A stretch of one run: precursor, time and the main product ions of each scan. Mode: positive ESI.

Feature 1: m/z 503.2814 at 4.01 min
80.0550   211
87.0396   74
89.0589   235
102.0670   161
123.9299   74
133.0870   178
134.0900   74
135.0112   74
146.0990   78
155.1017   66
164.1025   68
177.1143   80
188.1067   70
204.0054   58
243.1458   62
247.1142   70
258.9984   58
265.1671   72
301.0362   62
341.0794   76
401.8745   109
404.2152   74
436.6878   80
455.2692   78
470.4832   60
501.0341   64
501.2367   64
503.2860   999

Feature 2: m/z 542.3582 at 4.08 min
80.0557   103
124.0824   103
133.0870   184
146.0964   174
151.0684   106
169.1104   100
172.9545   109
173.0716   125
175.0932   152
177.1129   171
199.1302   999
200.1362   261
201.1259   165
217.1434   100
221.1373   261
223.1644   96
257.2543   100
283.2051   118
377.1524   96
427.4538   96
459.1761   109
479.2854   103
480.5620   100
498.5027   152
507.3133   489
508.3176   274
512.4446   109
542.3546   433

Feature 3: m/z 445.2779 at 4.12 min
86.0968   92
89.0608   184
132.0705   80
163.0276   56
165.0901   110
191.1125   98
194.0426   65
197.1189   48
207.0339   59
235.1321   51
236.9587   74
288.0843   48
301.1599   80
313.1375   86
341.1430   51
345.7419   77
371.1877   77
386.0304   68
421.0515   59
442.0045   51
443.2043   178
443.2787   68
445.2774   999

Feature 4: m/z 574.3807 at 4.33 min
89.0592   103
98.9882   44
115.0841   51
133.0743   47
135.0008   52
143.1087   999
144.1075   42
145.1143   63
170.9436   47
177.1148   58
179.1204   47
183.1404   42
189.0394   52
207.1793   44
217.1209   49
233.0742   58
275.1938   52
283.0771   54
297.0967   51
439.9851   54
473.1400   44
516.9635   49
537.8088   77
546.6298   45
557.3565   366
558.3745   85
572.3353   140
574.3859   544

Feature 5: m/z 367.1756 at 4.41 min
107.0828   105
123.0770   75
143.1070   66
145.0993   63
165.1238   108
167.0613   111
177.1164   51
192.0293   60
207.0572   90
226.1420   117
247.1025   81
247.1327   48
249.1362   72
280.1194   90
307.1506   531
308.1581   81
327.1635   99
345.1205   54
348.9157   69
356.1902   120
365.0161   75
365.1599   72
367.1711   999

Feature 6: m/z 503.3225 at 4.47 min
117.0681   62
118.0751   143
137.1295   104
156.0629   84
159.1169   135
161.1311   62
164.8645   73
176.9764   79
177.1162   104
183.1378   90
201.1339   205
223.1317   73
227.1711   73
232.1345   79
249.1292   90
265.1597   95
267.7889   104
272.9399   70
289.1531   104
346.0234   81
350.8655   65
353.1459   107
410.1294   73
427.3828   90
461.0117   79
484.3500   70
501.3028   62
503.3224   999

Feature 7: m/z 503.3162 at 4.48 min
117.0699   75
129.0694   64
145.0166   89
145.0612   70
145.1050   91
166.1116   72
170.1209   51
173.1327   70
201.1310   99
203.0999   72
219.1019   75
225.0305   56
295.1438   54
299.0143   86
299.1946   89
322.1741   94
325.1806   56
327.0942   56
350.0676   83
383.0977   81
396.8372   54
400.0974   59
441.2118   124
466.2321   56
477.8136   64
488.2862   64
501.2399   75
503.3197   999

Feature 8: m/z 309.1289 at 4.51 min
119.0573   55
141.0901   42
142.0759   62
152.1011   75
179.0493   65
184.8693   55
189.0859   60
194.1527   57
205.1283   102
227.1238   110
233.0352   65
250.9139   65
251.1570   92
280.8950   45
287.0011   52
287.0994   55
291.2491   65
296.1143   67
307.1017   57
307.1851   55
309.1326   999

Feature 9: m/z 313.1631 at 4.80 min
85.0637   94
97.0284   63
97.1035   88
143.0374   107
144.1011   148
151.1143   179
185.1316   66
201.0436   82
209.1228   104
211.0907   72
225.0481   82
229.1504   88
237.1197   126
237.1518   66
248.0065   50
255.1307   91
256.1206   53
261.0673   72
267.2313   66
268.1638   69
281.8319   69
311.1572   85
311.1846   145
313.1630   999

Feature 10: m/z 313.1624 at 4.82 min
95.0831   41
117.0925   65
148.0853   45
151.0693   47
151.1133   56
187.1329   68
209.1142   169
221.0568   79
237.1182   90
251.1175   38
253.1761   88
258.0809   59
261.2438   63
269.0645   104
290.1093   59
290.1380   47
293.1808   56
311.1775   59
313.1631   999

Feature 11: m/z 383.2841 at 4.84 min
171.1384   999
172.1415   115
239.1494   21
365.2533   96
366.2580   45

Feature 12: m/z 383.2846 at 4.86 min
127.1106   20
133.0874   28
171.1385   999
172.1412   127
365.2563   135
381.1888   28

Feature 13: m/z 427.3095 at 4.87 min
133.0861   26
171.1385   999
172.1415   115
409.2802   137
410.2815   31

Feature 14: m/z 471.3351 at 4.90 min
89.0590   30
133.0860   28
171.1384   999
172.1417   99
453.3077   157
454.3101   47
471.3353   29

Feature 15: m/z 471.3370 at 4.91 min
89.0596   32
133.0841   36
171.1383   999
172.1412   114
177.1135   21
453.3067   161
454.3094   51
471.3378   34

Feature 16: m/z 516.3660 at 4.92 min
89.0598   49
133.0855   36
171.1383   999
172.1417   100
497.3329   164
498.3349   42
514.3568   186

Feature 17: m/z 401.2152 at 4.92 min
84.9094   55
107.0811   59
125.0969   37
136.0399   38
147.1143   45
150.0670   42
164.9607   42
183.9921   46
198.0391   53
202.0783   42
203.1702   43
219.1611   66
229.9244   64
253.0861   45
261.0920   42
275.1149   79
277.1166   42
281.7217   38
336.9986   61
343.1270   69
343.2065   75
345.9925   111
356.9986   112
357.1257   45
371.9598   45
391.1555   38
393.9789   51
401.2106   999

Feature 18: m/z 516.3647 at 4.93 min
89.0597   28
133.0862   46
171.1382   999
172.1423   113
177.1123   28
303.2167   22
497.3322   200
498.3361   38
514.3574   207

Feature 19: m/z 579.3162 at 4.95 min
118.0864   43
165.1253   48
171.1388   39
193.1124   48
227.1229   41
233.0681   39
235.0177   39
258.7523   50
260.1004   39
268.1432   55
271.1883   45
293.1803   49
305.1657   32
321.8678   83
341.0032   31
372.1638   36
401.2921   45
427.0932   34
445.2302   39
459.2062   31
476.2979   36
483.2847   53
517.2474   48
542.2910   38
545.2481   50
577.1798   36
577.3183   421
579.3162   999

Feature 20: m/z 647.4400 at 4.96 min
89.0596   48
133.0873   85
171.1382   999
172.1432   86
177.1139   21
629.4106   121
630.4169   35
647.4405   155

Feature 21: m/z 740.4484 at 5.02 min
134.0898   17
166.0880   15
171.1380   37
297.1253   16
343.1235   19
580.9868   15
595.3348   64
596.3258   17
736.4902   33
737.1859   14
740.4465   999

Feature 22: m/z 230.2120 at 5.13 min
85.0625   111
170.1565   76
184.1995   79
185.2104   165
202.2162   479
203.2204   181
209.1579   95
212.2023   162
230.2145   999

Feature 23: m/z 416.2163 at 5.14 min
107.0871   27
111.0450   23
119.0857   999
120.0888   110
129.0538   42
133.0632   39
135.0801   115
416.2171   28

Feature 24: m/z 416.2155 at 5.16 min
107.0832   30
117.0700   26
119.0855   999
120.0883   129
129.0547   31
133.0642   25
135.0814   175
416.2181   41

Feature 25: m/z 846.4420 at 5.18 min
119.0850   900
129.0582   42
133.0869   48
135.0790   367
147.0658   126
151.0096   54
176.1497   54
197.1600   43
281.1366   314
291.0090   58
365.2132   40
369.1420   46
397.6920   40
415.1253   71
415.2126   999
416.2135   200
425.2421   56
432.2353   518
437.1952   599
513.2085   45
514.2177   43
529.2841   42
616.3702   42
665.4351   45
787.9210   51
792.2499   62
843.3849   45
844.3730   42

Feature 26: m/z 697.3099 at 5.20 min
96.0522   79
119.0804   108
121.0995   79
132.0887   82
133.0986   82
135.1181   138
145.1085   125
155.0582   79
155.0840   90
173.1363   77
183.8470   82
197.1353   131
255.1770   154
259.1091   85
357.1389   110
360.1472   133
387.1349   105
406.1810   77
486.2461   82
497.2763   74
517.2371   102
526.2682   85
577.2642   143
578.2621   266
637.2819   415
638.2785   174
695.4381   161
697.3087   999

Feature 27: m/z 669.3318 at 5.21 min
89.0600   43
102.0670   69
125.1014   64
141.0708   43
309.1743   56
321.1613   47
323.2601   43
337.1237   47
343.1428   82
344.1357   62
350.9722   47
353.1770   54
357.1475   999
358.1496   211
359.1414   62
373.1710   45
375.1600   60
410.2456   45
463.2811   58
483.2656   43
489.2335   43
490.2658   60
539.1017   62
555.2014   47
568.0628   54
569.3264   54
666.3925   71
667.3483   69

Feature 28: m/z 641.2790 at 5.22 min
79.0531   36
143.0895   73
199.1470   148
200.1505   78
203.1090   40
227.1586   40
227.2025   40
232.1280   39
253.2227   37
257.1532   44
260.1729   53
310.1869   37
312.2262   47
314.2897   40
315.1999   42
320.1862   39
378.2055   46
399.2133   134
440.0462   42
521.2307   105
579.2708   54
580.2838   57
581.2523   103
581.3088   50
582.2697   43
610.8984   42
639.3091   340
641.2822   999

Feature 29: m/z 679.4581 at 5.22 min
83.0506   55
95.0863   42
130.0737   43
151.1444   40
157.0979   48
177.1651   50
201.1609   40
208.9110   47
233.1688   42
233.1975   59
253.0677   47
259.1251   58
329.1913   48
330.2059   61
335.1701   71
344.1465   42
350.1371   79
357.1399   80
369.1516   112
371.1697   40
438.1833   43
529.8077   40
553.0076   42
585.1906   61
632.3718   45
676.8348   47
677.3046   42
679.4639   999

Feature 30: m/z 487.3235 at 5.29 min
121.0999   110
129.0717   87
133.1015   108
163.1123   118
165.0937   141
173.1281   82
175.1459   146
199.0203   74
203.1330   74
207.8314   87
215.1868   156
229.1580   149
233.1947   110
240.9805   120
290.2388   105
293.2112   85
313.1946   82
339.2474   120
341.7410   77
367.1113   87
413.2527   123
419.1796   87
421.1388   105
426.1404   218
442.2040   85
444.1428   131
446.1606   85
487.3284   999

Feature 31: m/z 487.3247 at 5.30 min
107.0875   79
109.1009   84
133.0986   110
147.1197   131
153.1293   74
171.1216   82
175.1494   121
178.9829   82
187.1503   87
192.1072   79
205.0310   82
233.1920   189
239.1737   84
260.0032   76
261.0868   76
314.1695   113
339.2417   79
351.2210   110
353.2278   179
367.1041   84
375.0988   82
413.2610   103
419.1756   174
421.1278   147
426.1421   116
462.1906   79
485.2582   87
487.3210   999

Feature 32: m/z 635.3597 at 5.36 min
91.0521   80
129.0694   156
131.0705   85
143.0675   85
145.0614   80
147.1232   85
159.1176   116
165.1310   97
171.1194   80
199.1483   156
217.1569   97
249.0849   88
258.1940   128
317.2093   92
319.1900   109
323.0762   88
345.2053   99
377.2344   151
389.1859   80
395.6641   109
405.1781   83
459.2383   156
519.2520   201
579.2833   182
589.3494   111
614.8295   85
633.3542   88
635.3629   999

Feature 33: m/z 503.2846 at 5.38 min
95.0493   29
119.0915   44
121.1068   30
157.1024   34
214.0049   29
240.9629   41
245.1604   34
294.2159   30
305.1148   29
307.1938   52
335.0248   30
365.0686   33
417.1397   31
419.2120   27
428.2392   28
435.1483   57
439.1329   28
440.1556   79
457.2036   29
458.1385   43
458.1648   70
459.1642   38
460.1739   29
468.2967   39
477.1475   33
501.2897   34
501.3644   34
503.2823   999

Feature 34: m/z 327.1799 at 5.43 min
77.0003   37
83.0869   26
85.0972   32
91.0523   58
93.0730   62
116.0719   21
142.1559   31
145.0625   25
149.1358   24
150.1365   30
151.1492   25
158.9856   36
159.1191   25
161.1340   30
175.1499   27
185.0265   32
195.0466   24
195.1735   24
199.0437   31
207.1715   37
223.0769   30
227.0684   31
267.1992   44
325.1502   42
325.1977   61
327.1797   999

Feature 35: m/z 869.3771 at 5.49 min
99.9870   90
119.0889   90
133.0858   79
157.1039   77
168.0843   85
172.0995   77
173.0780   107
181.1025   183
223.1047   77
307.2147   110
308.0906   90
308.2089   115
315.1711   79
339.1937   88
427.2524   71
429.2484   77
569.3235   74
597.3600   79
622.1306   88
629.2990   99
769.3151   82
801.8453   115
809.3696   112
810.3705   120
812.4197   82
848.9781   74
858.4976   101
869.3845   999

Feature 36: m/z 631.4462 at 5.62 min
89.0586   44
133.0858   67
177.1125   23
199.1700   999
200.1735   141
463.2596   24
613.4131   129
614.4193   40
631.4456   156

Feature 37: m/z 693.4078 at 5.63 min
145.0585   20
185.1240   22
195.1128   16
199.1752   50
200.1696   55
213.0628   17
230.1517   20
299.1460   16
346.6695   15
349.1828   64
352.3109   19
364.1982   41
367.1954   20
371.1656   132
385.1794   22
385.2415   16
414.7679   20
433.2708   18
495.2849   20
517.2981   20
552.5524   43
635.3990   51
671.8387   21
675.4297   28
684.3529   16
690.4600   23
691.3195   23
693.4040   999

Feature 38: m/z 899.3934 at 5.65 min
89.0591   116
117.0654   110
119.0858   119
123.0811   110
129.0713   104
167.0852   151
198.1380   104
233.1171   104
237.0813   101
263.1454   97
277.1932   126
353.2693   110
395.2603   179
508.7451   135
561.8746   107
599.2733   220
684.2593   107
719.3234   245
779.3459   189
815.1781   101
818.2990   101
818.4151   126
839.3724   258
895.4994   104
896.3900   126
896.5197   145
897.4032   299
899.3988   999

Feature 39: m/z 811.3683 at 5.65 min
89.0567   145
113.0936   98
133.1033   105
141.0902   152
198.9778   105
201.1769   111
251.1765   98
302.6996   125
328.2328   98
372.2386   118
419.1858   105
517.3628   98
625.4767   98
631.2997   331
639.3535   98
691.3345   101
693.3428   172
732.6796   105
745.3412   172
751.3625   179
752.3581   169
807.4044   115
807.5446   122
808.3712   132
808.4756   142
809.3916   138
809.4891   385
811.3706   999

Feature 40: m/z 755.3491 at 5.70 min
135.1210   126
147.1184   150
155.0828   105
169.1039   144
183.1150   99
223.1497   102
226.1678   126
237.1615   169
253.1390   138
343.2328   114
385.1766   102
434.2887   120
439.2222   99
455.2393   205
497.2602   117
513.2869   123
515.2665   184
516.2673   184
575.2786   214
633.3163   111
664.1586   120
693.3512   105
694.3408   120
695.3419   205
731.3135   99
751.3636   114
753.3739   551
755.3524   999

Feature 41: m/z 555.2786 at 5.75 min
83.0501   124
87.0450   169
122.1033   115
145.1026   112
153.0888   99
159.1185   322
163.1115   105
171.0784   128
173.1310   93
177.1034   118
185.1201   109
191.1039   93
199.1681   153
216.1833   93
243.0202   150
245.0581   96
259.1306   166
298.1707   118
317.1268   102
319.1469   128
402.1613   96
435.2287   204
495.2545   220
496.2467   112
509.8608   121
553.2936   179
553.3323   335
555.2725   999

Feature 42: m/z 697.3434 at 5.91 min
124.0791   121
135.1194   127
159.1196   192
190.1202   124
243.1462   165
267.1114   109
325.8561   121
457.2528   236
482.2628   112
484.2582   97
515.2920   200
517.2715   112
553.5435   150
577.2935   368
600.4705   97
635.3301   100
637.3170   486
638.3143   106
654.7546   136
659.3934   100
674.8670   100
693.0505   165
693.4300   177
693.4749   144
694.4467   277
695.2937   156
695.3655   807
697.3470   999

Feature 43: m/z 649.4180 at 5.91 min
87.0450   138
89.0574   203
151.1139   83
154.0939   76
161.1329   81
166.0920   83
167.0765   91
180.8588   76
188.1072   83
195.1313   89
214.1855   138
223.0893   136
228.1762   78
254.1491   86
337.0200   73
351.2144   78
357.0664   94
383.2218   73
384.7763   86
390.2675   138
629.3323   89
640.7422   83
645.8720   133
646.0821   73
646.3665   102
646.4247   282
647.4315   172
649.4113   999

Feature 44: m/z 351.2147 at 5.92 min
83.0091   80
83.0855   100
95.0859   74
109.1026   57
133.1019   53
141.1263   107
147.1221   87
149.1334   104
153.0921   80
167.0371   57
180.1537   97
195.1200   67
199.1358   110
223.1690   70
225.1736   107
231.1695   63
244.1652   80
262.1460   67
279.9771   117
289.1758   100
291.2021   87
293.1477   104
333.2190   80
333.2971   90
335.2874   57
351.2154   999

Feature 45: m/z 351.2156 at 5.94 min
95.0170   58
101.0603   87
112.0763   47
121.0609   61
131.0890   82
171.1136   61
185.0067   61
199.1640   58
207.0600   67
215.1791   76
222.0936   73
227.1981   149
232.9092   55
263.0903   84
292.1216   50
293.1681   122
293.2082   61
335.2750   47
349.3036   52
351.2146   999

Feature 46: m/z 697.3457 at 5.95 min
101.0608   149
117.0657   70
131.0830   94
133.0896   194
155.0998   112
199.1512   74
207.1336   76
214.1611   92
217.1424   88
221.1221   74
255.2128   129
395.2663   114
397.2326   83
439.7631   66
455.2761   83
457.2498   94
553.5565   87
558.0831   68
575.3231   262
577.2851   129
578.3036   68
635.3364   219
636.3571   149
637.3195   468
678.3690   66
695.3596   855
695.4670   88
697.3476   999

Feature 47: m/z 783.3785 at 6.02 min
80.0557   83
133.0833   91
157.1039   83
207.1349   68
481.2943   122
483.2760   132
499.3015   76
541.3091   80
543.2808   74
601.3464   151
603.3241   177
604.3163   80
661.3557   111
662.7341   76
663.3328   138
715.7869   80
719.3563   76
721.3846   122
722.4251   111
723.3631   182
724.3177   83
724.3769   159
758.9344   74
779.5052   188
780.3793   76
780.4503   99
781.3996   601
783.3806   999

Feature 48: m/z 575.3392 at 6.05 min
85.0992   41
87.0429   51
114.0613   35
124.0822   72
133.0553   41
134.0553   37
155.1039   46
177.1112   69
188.1002   37
189.1067   43
201.1681   73
205.1529   41
221.1375   85
285.1601   53
298.1675   37
299.1806   40
307.1963   41
328.7520   49
364.2202   53
379.2395   52
385.2267   106
452.2285   51
520.6589   40
529.5950   37
533.6484   45
570.3491   41
572.3858   36
575.3403   999

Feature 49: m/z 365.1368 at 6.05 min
129.0714   69
155.1067   41
167.1003   64
181.0857   47
213.9219   43
235.1712   36
243.0975   43
247.2088   54
253.0911   34
275.1152   41
303.1847   47
305.0938   43
305.1508   47
323.7016   69
357.1439   71
363.1962   58
363.3432   49
365.1380   999

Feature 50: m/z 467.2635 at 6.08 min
86.1083   66
95.0839   95
104.0618   92
135.1180   55
177.1718   62
199.1684   736
200.8376   49
215.1827   66
243.1917   62
271.2315   68
287.1968   107
293.1325   55
297.2401   51
337.2310   53
347.2216   214
348.2229   68
349.2893   62
353.1559   224
371.1363   58
385.1986   113
405.2711   105
407.2257   105
407.2510   88
408.2433   152
418.1811   51
442.3643   53
465.2850   238
467.2585   999

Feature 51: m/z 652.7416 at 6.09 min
85.1030   418
89.0595   450
121.0663   334
133.0853   919
146.0938   298
149.0997   236
168.1096   203
175.0988   233
177.1101   559
221.1390   334
247.2025   301
254.1425   254
291.2339   370
292.1537   222
311.2049   283
407.1995   392
451.2262   509
531.3066   258
569.3268   251
575.3184   211
583.3144   229
645.0679   236
645.4132   316
647.3821   287
650.4005   240
650.7547   476
651.0808   400
652.7367   999

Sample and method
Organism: Homo sapiens
Mass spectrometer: maXis impact HD
Method: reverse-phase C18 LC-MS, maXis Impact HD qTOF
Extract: 90% ethanol-water
Material: stool (fecal swab)
Project: American Gut Phase 1 - Metabolomics
Repository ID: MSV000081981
